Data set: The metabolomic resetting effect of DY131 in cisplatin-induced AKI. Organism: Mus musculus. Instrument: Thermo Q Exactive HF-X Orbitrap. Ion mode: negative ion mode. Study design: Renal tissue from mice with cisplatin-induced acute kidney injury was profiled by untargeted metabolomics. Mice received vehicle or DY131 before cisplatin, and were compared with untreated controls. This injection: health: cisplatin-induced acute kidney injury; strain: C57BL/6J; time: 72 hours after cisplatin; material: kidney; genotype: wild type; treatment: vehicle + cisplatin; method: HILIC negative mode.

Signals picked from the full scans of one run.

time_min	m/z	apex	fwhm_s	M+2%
2.58	185.021	1.7e5	7	-
2.58	84.008	1.3e5	17	-
2.58	139.001	1.2e5	4	-
2.58	330.046	1.1e5	26	-
2.58	237.061	9.1e4	33	-
2.58	275.051	8.9e4	25	-
2.58	90.026	4.4e4	12	-
2.59	214.107	5.8e4	7	-
2.61	783.518	2.2e5	20	-
2.61	765.504	1.9e5	13	-
2.61	71.013	1.6e5	8	-
2.61	437.074	1.1e5	23	-
2.61	258.025	5.3e4	24	-
2.62	83.024	1.4e5	8	-
2.62	323.088	1.3e5	11	-
2.64	936.574	1.6e5	4	-
2.64	96.975	1.3e5	4	-
2.64	317.018	1.0e5	4	-
2.65	234.061	6.5e4	9	-
2.67	81.952	9.0e4	9	-
2.67	256.236	6.2e4	15	-
2.68	228.160	1.9e5	9	-
2.68	267.108	1.4e5	5	-
2.70	157.122	1.7e5	69	-
2.71	131.993	1.3e5	18	-
2.73	112.050	2.0e5	19	-
2.74	137.034	1.7e5	5	-
2.74	245.979	1.1e5	10	-
2.76	245.093	1.9e5	8	-
2.76	187.087	8.4e4	7	-
2.76	138.969	7.2e4	6	-
2.77	183.015	1.0e5	15	-
2.77	179.037	8.1e4	12	-
2.79	822.566	1.4e5	6	-
2.79	481.256	6.9e4	10	-
2.80	114.018	1.7e5	71	-
2.80	302.918	9.8e4	4	-
2.80	303.053	7.8e4	5	-
2.80	312.171	5.3e4	4	-
2.80	73.028	5.3e4	15	-
2.82	479.277	7.0e4	18	-
2.83	698.511	2.3e5	5	-
2.83	469.100	1.3e5	23	-
2.83	300.920	9.2e4	7	-
2.83	224.165	6.7e4	8	-
2.83	235.973	5.3e4	5	-
2.83	103.980	3.7e4	6	-
2.85	814.558	2.5e5	4	-
2.85	279.233	8.6e4	11	-
2.86	142.050	6.9e4	6	-
2.86	179.996	4.2e4	4	-
2.88	72.008	5.0e4	8	-
2.89	982.577	2.7e5	5	-
2.89	986.606	1.9e5	4	-
2.89	319.078	1.2e5	5	-
2.89	420.054	1.1e5	6	-
2.89	702.540	9.4e4	4	-
2.91	130.086	1.6e5	14	-
2.91	164.034	1.5e5	5	-
2.91	1010.607	1.5e5	5	-
2.91	191.978	1.3e5	27	-
2.91	83.024	6.9e4	4	-
2.92	182.045	2.4e5	6	-
2.92	108.044	2.3e5	6	-
2.92	347.072	2.1e5	5	-
2.92	333.094	1.9e5	5	-
2.92	455.178	1.9e5	5	-
2.92	242.021	1.7e5	5	-
2.92	355.088	1.7e5	5	-
2.92	378.117	1.6e5	5	-
2.92	289.067	1.0e5	6	-
2.92	592.863	8.7e4	10	-
2.92	105.018	8.6e4	17	-
2.92	125.928	8.2e4	15	-
2.92	189.003	7.3e4	19	-
2.92	172.024	5.2e4	12	-
2.94	465.099	2.3e5	5	-
2.94	448.136	1.1e5	5	-
2.94	434.104	9.8e4	4	-
2.94	1028.650	9.6e4	5	-
2.94	765.505	8.2e4	10	-
2.94	158.060	7.4e4	16	-
2.94	736.986	5.9e4	5	-
2.94	71.013	4.8e4	14	-
2.95	115.039	2.3e5	27	-
2.95	410.087	7.6e4	5	-
2.95	162.040	6.1e4	16	-
2.97	198.113	1.7e5	5	-
2.97	156.990	1.6e5	4	-
2.97	237.061	1.2e5	11	-
2.97	401.050	1.2e5	5	-
2.97	136.942	1.1e5	12	-
2.97	116.034	9.5e4	10	-
2.97	75.008	8.9e4	20	-
2.97	78.958	7.6e4	10	-
2.98	100.003	1.6e5	18	-
3.00	284.089	1.4e5	4	-
3.00	593.369	7.4e4	6	-
3.00	194.954	7.3e4	4	-
3.01	192.958	2.3e5	4	-
3.01	794.545	1.5e5	10	-
3.03	96.969	1.9e5	5	-
3.03	167.020	1.6e5	13	-
3.03	450.206	1.6e5	5	-
3.03	168.913	1.1e5	5	-
3.03	820.561	8.6e4	4	-
3.04	107.035	1.7e5	11	-
3.04	123.901	1.5e5	7	-
3.04	842.542	1.0e5	4	-
3.06	168.012	1.8e5	12	-
3.06	840.531	1.1e5	4	-
3.07	402.128	2.7e5	4	-
3.07	200.013	1.3e5	6	-
3.09	210.982	2.3e5	14	-
3.09	327.180	2.2e5	21	-
3.09	793.534	9.2e4	5	-
3.10	96.921	2.2e5	8	-
3.12	241.011	1.8e5	11	-
3.12	245.093	1.8e5	14	-
3.13	847.643	1.4e5	9	-
3.13	253.092	1.2e5	3	-
3.14	162.841	1.0e5	3	-
3.16	836.006	7.2e4	4	-
3.17	123.948	1.8e5	4	-
3.17	125.945	1.7e5	4	-
3.17	248.979	9.6e4	4	-
3.19	236.092	2.2e5	6	-
3.19	132.867	2.1e5	16	-
3.19	70.945	1.7e5	4	-
3.19	72.942	1.1e5	5	-
3.19	409.985	5.4e4	4	-
3.21	145.991	1.4e5	4	-
3.21	359.185	1.1e5	6	-
3.21	321.094	1.0e5	5	-
3.22	237.090	2.5e5	5	-
3.22	845.630	1.7e5	10	-
3.22	149.044	1.5e5	9	-
3.22	248.092	1.4e5	14	-
3.22	214.020	1.1e5	4	-
3.22	848.645	8.0e4	4	-
3.22	165.836	7.2e4	6	-
3.22	163.839	6.4e4	4	-
3.24	198.016	1.6e5	6	-
3.24	168.913	1.5e5	5	-
3.24	819.615	8.8e4	4	-
3.24	255.047	5.8e4	4	-
3.25	311.168	2.1e5	17	-
3.25	266.089	1.7e5	9	-
3.25	75.007	9.8e4	20	-
3.25	124.990	7.7e4	7	-
3.25	328.185	3.9e4	9	-
3.27	253.092	1.7e5	6	-
3.27	88.003	1.1e5	10	-
3.27	145.013	1.0e5	12	-
3.27	234.080	8.5e4	4	-
3.27	78.958	6.7e4	14	-
3.27	231.969	6.6e4	6	-
3.27	191.978	6.3e4	6	-
3.27	138.969	5.1e4	9	-
3.27	157.979	4.9e4	6	-
3.27	275.016	4.1e4	6	-
3.28	735.521	2.5e5	8	-
3.28	131.034	2.5e5	12	-
3.28	371.207	1.2e5	4	-
3.28	105.018	7.2e4	10	-
3.28	277.156	5.7e4	5	-
3.28	73.028	5.3e4	9	-
3.28	164.020	4.7e4	9	-
3.28	158.909	4.6e4	5	-
3.30	256.013	2.6e5	6	-
3.30	251.078	2.5e5	5	-
3.30	155.982	1.4e5	6	-
3.30	325.183	1.3e5	16	-
3.30	97.757	1.3e5	4	-
3.30	365.120	1.2e5	6	-
3.30	240.035	8.6e4	4	-
3.30	342.094	6.5e4	4	-
3.30	167.118	5.0e4	7	-
3.31	102.018	1.7e5	18	-
3.31	219.038	1.6e5	6	-
3.31	179.037	1.0e5	17	-
3.31	142.050	6.8e4	9	-
3.31	144.029	6.0e4	9	-
3.33	85.028	2.0e5	10	-
3.33	151.060	1.2e5	36	-
3.33	303.232	1.1e5	4	-
3.33	147.029	1.0e5	26	-
3.33	685.528	8.5e4	8	-
3.33	290.051	7.4e4	10	-
3.33	148.039	7.3e4	12	-
3.33	295.024	7.1e4	5	-
3.33	289.067	6.2e4	5	-
3.34	180.027	2.3e5	8	-
3.34	159.029	1.7e5	8	-
3.34	798.575	1.3e5	6	-
3.34	191.012	1.2e5	7	-
3.34	161.044	1.2e5	9	-
3.34	174.991	1.1e5	16	-
3.34	764.557	9.2e4	7	-
3.34	166.050	7.6e4	8	-
3.34	122.023	7.1e4	11	-
3.34	688.547	5.5e4	7	-
3.36	283.264	2.2e5	5	-
3.36	281.248	2.2e5	5	-
3.36	165.076	1.3e5	5	-
3.36	356.219	1.2e5	5	-
3.36	237.061	8.7e4	6	-
3.37	297.152	1.1e5	19	-
3.37	116.034	9.1e4	16	-
3.37	125.034	6.7e4	33	-
3.37	291.083	4.7e4	5	-
3.39	242.139	1.8e5	4	-
3.39	239.039	1.4e5	5	-
3.39	278.050	1.1e5	5	-
3.40	967.697	2.7e5	4	-
3.40	200.092	2.1e5	5	-
3.40	969.711	2.1e5	4	-
3.40	156.495	1.6e5	5	-
3.40	843.658	1.2e5	4	-
3.40	233.005	5.2e4	5	-
3.40	275.016	4.9e4	8	-
3.42	261.084	2.3e5	4	-
3.42	353.036	2.3e5	4	-
3.42	254.015	1.1e5	15	-
3.42	273.028	1.0e5	4	-
3.43	857.587	2.7e5	6	-
3.43	164.057	2.6e5	4	-
3.43	84.008	1.4e5	9	-
3.43	124.006	1.1e5	6	-
3.43	80.964	6.1e4	19	-
3.46	173.008	1.5e5	6	-
3.48	800.590	2.3e5	5	-
3.48	86.024	7.9e4	22	-
3.48	116.070	6.8e4	5	-
3.48	237.061	5.0e4	11	-
3.49	109.051	2.7e5	26	-
3.49	685.530	2.2e5	4	-
3.49	197.092	1.8e5	12	-
3.49	735.520	1.5e5	5	-
3.49	798.576	8.7e4	5	-
3.49	153.018	4.6e4	5	-
3.49	266.089	3.3e4	5	-
3.51	842.550	1.6e5	4	-
3.52	141.489	1.6e5	4	-
3.52	203.022	6.3e4	11	-
3.52	240.036	4.7e4	6	-
3.52	156.000	3.3e4	9	-
3.54	160.039	2.7e5	5	-
3.54	552.309	1.1e5	4	-
3.54	256.013	7.9e4	5	-
3.54	929.517	7.1e4	4	-
3.56	199.037	2.1e5	5	-
3.56	528.309	1.6e5	4	-
3.56	114.018	8.8e4	5	-
3.56	180.027	7.7e4	7	-
3.56	96.959	6.2e4	8	-
3.56	138.952	3.3e4	12	-
3.56	194.081	2.5e4	9	-
3.57	102.026	1.4e5	30	-
3.57	262.093	1.2e5	10	-
3.57	232.064	4.1e4	5	-
3.57	328.184	3.4e4	14	-
3.59	538.350	1.2e5	3	-
3.59	266.139	1.1e5	4	-
3.59	506.325	9.9e4	4	-
3.59	171.102	9.0e4	26	-
3.59	148.039	8.4e4	17	-
3.59	116.034	8.0e4	7	-
3.59	206.154	7.9e4	14	-
3.59	167.034	5.8e4	5	-
3.60	273.007	1.4e5	5	-
3.60	161.045	1.1e5	15	-
3.60	469.099	1.1e5	14	-
3.60	279.232	1.0e5	26	-
3.60	309.170	9.3e4	14	-
3.60	475.264	5.7e4	13	-
3.62	504.310	2.0e5	4	-
3.62	156.990	1.3e5	5	-
3.62	296.099	3.7e4	5	-
3.63	73.028	4.1e4	26	-
3.63	250.144	3.7e4	16	-
3.65	460.282	2.2e5	5	-
3.65	626.346	2.1e5	5	-
3.65	832.513	2.1e5	7	-
3.65	244.082	1.4e5	7	-
3.65	838.560	1.0e5	5	-
3.65	129.996	9.1e4	7	-
3.65	303.233	6.4e4	6	-
3.65	298.069	6.0e4	12	-
3.65	253.217	5.2e4	11	-
3.66	135.049	2.3e5	15	-
3.66	781.503	2.1e5	5	-
3.66	461.249	1.6e5	11	-
3.66	462.759	9.3e4	13	-
3.66	116.070	6.9e4	6	-
3.66	925.518	5.6e4	13	-
3.66	229.155	4.9e4	5	-
3.66	227.201	3.0e4	7	-
3.68	621.387	1.5e5	5	-
3.68	325.089	1.2e5	17	-
3.68	463.766	7.7e4	4	-
3.68	180.027	4.8e4	15	-
3.68	241.072	3.4e4	18	-
3.69	506.325	2.7e5	4	-
3.69	110.035	1.6e5	23	-
3.69	780.483	1.3e5	5	-
3.69	143.107	6.9e4	28	-
3.69	233.078	6.1e4	20	-
3.69	923.505	6.0e4	11	-
3.69	240.124	5.2e4	5	-
3.69	293.176	4.2e4	25	-
3.71	515.288	7.6e4	5	-
3.71	242.139	7.4e4	4	-
3.72	243.135	1.8e5	3	-
3.72	297.243	7.4e4	5	-
3.72	204.033	3.3e4	14	-
3.74	557.319	2.5e5	6	-
3.74	788.544	2.4e5	5	-
3.74	530.300	2.4e5	5	-
3.74	177.990	1.6e5	10	-
3.74	537.330	1.5e5	4	-
3.74	758.496	1.5e5	5	-
3.74	760.512	1.4e5	5	-
3.74	152.034	1.2e5	24	-
3.74	409.235	9.3e4	5	-
3.74	246.991	8.0e4	5	-
3.74	532.298	6.3e4	4	-
3.75	146.027	7.9e4	5	-
3.75	197.056	6.4e4	5	-
3.77	212.092	2.0e5	5	-
3.77	156.990	1.5e5	10	-
3.77	140.034	3.4e4	9	-
3.77	194.989	2.4e4	7	-
3.78	84.044	1.4e5	4	-
3.78	271.228	8.4e4	4	-
3.78	158.909	4.8e4	13	-
3.78	516.323	4.3e4	4	-
3.80	476.278	1.8e5	5	-
3.80	189.112	5.5e4	4	-
3.80	149.968	5.3e4	19	-
3.80	269.212	4.2e4	4	-
3.80	137.034	3.5e4	7	-
3.80	145.049	3.1e4	6	-
3.80	241.217	2.6e4	5	-
3.81	148.006	1.6e5	4	-
3.81	202.108	7.5e4	4	-
3.83	116.034	7.3e4	9	-
3.83	132.867	5.0e4	13	-
3.83	213.016	3.0e4	4	-
3.84	146.965	1.2e5	5	-
3.86	197.042	1.1e5	10	-
3.86	226.996	9.6e4	13	-
3.86	228.992	3.1e4	6	-
3.86	170.023	2.6e4	6	-
3.86	71.013	1.9e4	6	-
3.86	282.252	1.9e4	8	-
3.86	284.267	1.7e4	5	-
3.87	142.050	1.6e5	4	-
3.87	180.999	1.1e5	5	-
3.87	254.015	9.9e4	9	-
3.87	172.060	3.3e4	6	-
3.87	240.036	2.7e4	9	-
3.87	227.201	2.5e4	7	-
3.89	95.024	8.3e4	12	-
3.89	273.127	5.3e4	4	-
3.89	236.004	5.1e4	5	-
3.89	223.082	4.8e4	5	-
3.90	74.024	5.6e4	4	-
3.92	108.019	2.3e5	5	-
3.92	214.021	1.9e5	5	-
3.92	159.029	6.5e4	21	-
3.93	419.106	1.9e5	4	-
3.93	114.001	1.2e5	19	-
3.93	100.003	7.2e4	11	-
3.93	191.978	6.8e4	17	-
3.93	146.024	6.3e4	10	-
3.93	127.896	3.1e4	16	-
3.95	186.113	2.5e5	4	-
3.95	131.993	2.1e5	9	-
3.95	163.024	1.8e5	5	-
3.95	92.024	1.4e5	3	-
3.95	105.978	1.3e5	42	-
3.95	349.076	1.2e5	5	-
3.95	199.071	1.2e5	5	-
3.95	200.092	1.1e5	5	-
3.95	96.959	7.6e4	15	-
3.95	173.986	5.6e4	6	-
3.97	573.109	1.3e5	5	-
3.97	116.070	1.1e5	8	-
3.97	148.039	9.7e4	58	-
3.97	126.030	9.5e4	15	-
3.97	147.029	5.8e4	5	-
3.97	105.018	4.5e4	12	-
3.99	247.013	1.3e5	6	-
3.99	107.049	9.9e4	6	-
4.01	307.034	2.5e5	4	-
4.03	71.013	7.5e4	6	-
4.07	140.009	9.3e4	4	-
4.09	137.023	7.8e4	10	-
4.09	114.018	6.6e4	12	-
